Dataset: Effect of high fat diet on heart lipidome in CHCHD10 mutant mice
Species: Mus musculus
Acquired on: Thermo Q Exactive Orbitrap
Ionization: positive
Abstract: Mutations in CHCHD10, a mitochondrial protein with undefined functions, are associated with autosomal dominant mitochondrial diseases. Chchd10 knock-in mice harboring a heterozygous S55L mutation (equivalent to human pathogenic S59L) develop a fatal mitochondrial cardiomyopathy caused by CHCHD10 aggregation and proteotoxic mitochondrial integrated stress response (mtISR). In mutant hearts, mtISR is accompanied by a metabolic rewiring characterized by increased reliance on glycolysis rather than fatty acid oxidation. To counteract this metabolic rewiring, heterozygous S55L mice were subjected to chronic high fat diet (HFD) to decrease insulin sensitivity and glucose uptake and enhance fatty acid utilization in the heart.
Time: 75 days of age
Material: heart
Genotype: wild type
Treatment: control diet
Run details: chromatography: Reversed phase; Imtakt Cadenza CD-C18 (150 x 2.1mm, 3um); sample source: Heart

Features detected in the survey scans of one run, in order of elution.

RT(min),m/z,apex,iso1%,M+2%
21.18,755.6570,3.1e5,-,-
21.20,827.6987,3.9e6,55,15
21.20,804.6460,9.9e5,51,-
21.20,849.6806,6.6e5,56,-
21.20,724.6072,3.7e5,-,-
21.20,735.5318,3.0e5,-,-
21.22,698.5924,7.9e5,49,-
21.22,657.5083,4.0e5,-,-
21.22,791.6573,3.7e5,-,-
21.22,658.5098,2.9e5,-,-
21.24,811.6627,1.2e6,72,-
21.24,855.6930,3.7e5,-,-
21.24,880.6757,3.6e5,85,-
21.24,833.6034,3.3e5,-,-
21.26,784.6650,5.0e6,52,15
21.26,833.7087,2.1e6,50,14
21.26,766.6541,1.4e6,55,20
21.26,822.6218,9.1e5,67,-
21.26,774.6361,6.1e5,-,-
21.26,858.6354,6.0e5,50,81
21.28,839.6382,1.7e6,57,19
21.28,824.1664,3.6e5,-,-
21.28,604.6015,3.0e5,-,-
21.30,652.5509,2.5e6,46,-
21.30,719.5574,1.3e6,40,-
21.30,908.6422,1.2e6,66,25
21.30,704.6165,5.2e5,-,-
21.30,891.6548,5.1e5,-,-
21.30,881.6224,4.8e5,53,-
21.30,743.7037,3.3e5,54,-
21.32,683.4994,4.7e6,45,21
21.32,714.6021,3.2e6,56,-
21.32,607.4692,2.3e6,40,13
21.32,678.5657,2.2e6,51,17
21.32,1160.0012,8.4e5,69,34
21.32,878.6982,7.9e5,70,-
21.32,754.6539,7.5e5,-,-
21.32,780.6689,4.2e5,54,-
21.32,632.5273,3.2e5,-,-
21.32,752.5033,3.2e5,-,-
21.32,676.4724,3.0e5,-,-
21.34,341.3043,5.0e6,28,-
21.34,1186.0167,3.4e6,82,36
21.34,832.6188,1.2e6,42,-
21.34,361.2729,1.1e6,11,-
21.34,671.5583,6.5e5,-,-
21.34,831.6947,3.6e5,-,-
21.34,676.5861,3.5e5,-,-
21.34,785.6237,3.4e5,-,-
21.36,646.5754,1.0e6,64,-
21.36,569.5135,7.5e5,48,-
21.36,654.6018,7.0e5,39,-
21.36,651.5310,5.8e5,-,-
21.36,1167.7806,3.1e5,37,-
21.36,287.2364,3.0e5,-,-
21.36,895.6818,2.8e5,-,-
21.38,808.6194,3.5e6,46,-
21.38,912.7050,1.3e6,65,31
21.38,290.2683,3.3e5,-,-
21.38,389.3449,3.0e5,-,-
21.40,830.6026,6.9e5,58,-
21.40,655.5651,4.4e5,-,-
21.40,738.6225,4.1e5,54,-
21.40,829.6875,4.0e5,-,-
21.42,725.3955,1.7e6,35,-
21.42,918.6945,1.3e6,70,-
21.42,711.5137,7.5e5,43,-
21.42,701.4844,5.6e5,-,-
21.42,553.3892,4.9e5,-,-
21.42,746.3230,4.8e5,-,-
21.42,712.6082,4.7e5,-,-
21.42,265.2520,4.1e5,-,-
21.42,694.6332,3.4e5,-,-
21.42,515.4123,3.1e5,-,-
21.42,392.2870,3.1e5,-,-
21.42,705.4959,3.1e5,-,-
21.42,917.6622,3.1e5,-,-
21.44,704.5811,1.4e6,45,-
21.44,702.4877,9.9e5,42,-
21.44,667.6032,9.4e5,-,-
21.44,856.6766,9.0e5,80,-
21.44,852.6826,6.3e5,55,-
21.44,798.6330,5.5e5,32,-
21.46,728.5036,1.5e6,46,14
21.46,680.6179,1.1e6,46,-
21.46,796.6636,3.2e5,-,-
21.48,746.6060,6.0e5,49,26
21.49,365.3044,6.7e5,-,-
21.49,854.6972,6.1e5,44,-
21.49,1070.3273,3.5e5,92,74
21.49,1185.0692,3.3e5,65,-
21.51,629.5493,2.3e6,43,14
21.51,685.5165,2.0e6,44,13
21.51,647.5597,1.5e6,45,-
21.51,367.3200,8.9e5,18,-
21.51,810.6363,8.9e5,55,-
21.51,552.5714,3.8e5,55,-
21.51,700.5866,2.9e5,-,-
21.53,632.5372,4.2e6,45,13
21.53,695.7011,3.7e6,52,15
